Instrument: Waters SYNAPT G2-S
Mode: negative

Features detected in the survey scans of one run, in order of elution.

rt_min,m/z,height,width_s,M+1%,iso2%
6.70,178.055,1.1e2,2,-,-
6.71,82.958,1.5e2,3,-,-
6.72,232.978,1.2e2,2,-,-
6.72,223.030,1.1e2,2,-,-
6.74,218.009,1.6e2,2,-,-
6.75,284.268,1.4e2,2,-,-
6.76,92.932,1.3e2,2,-,-
6.76,173.016,1.4e2,2,-,-
6.77,59.017,1.2e2,2,-,-
6.77,145.054,1.4e2,1,-,-
6.78,183.069,1.6e2,3,-,-
6.81,223.031,1.4e2,4,-,-
6.81,218.009,1.3e2,4,-,-
6.83,284.269,1.1e2,3,-,-
6.89,218.007,1.6e2,1,-,-
6.90,183.069,1.3e2,6,-,-
6.90,232.976,1.2e2,3,-,-
6.93,218.008,1.4e2,2,-,-
6.93,284.268,9.9e1,2,-,-
6.95,82.958,1.4e2,2,-,-
6.95,232.977,1.4e2,1,-,-
6.97,223.031,1.4e2,2,-,-
6.99,201.028,1.8e2,3,-,-
6.99,183.069,1.6e2,1,-,-
6.99,218.009,1.2e2,2,-,-
6.99,84.955,7.6e1,2,-,-
7.00,59.017,1.7e2,4,-,-
7.04,208.937,8.3e1,1,-,-
7.09,218.008,1.7e2,4,-,-
7.12,232.976,1.4e2,2,-,-
7.16,183.068,1.4e2,2,-,-
7.17,232.977,1.5e2,1,-,-
7.18,145.053,8.0e1,2,-,-
7.18,284.268,1.6e2,3,-,-
7.20,223.028,1.1e2,1,-,-
7.21,59.017,1.3e2,5,-,-
7.21,82.957,1.4e2,2,-,-
7.22,84.953,8.8e1,2,-,-
7.22,232.978,1.6e2,2,-,-
7.23,94.928,7.2e1,1,-,-
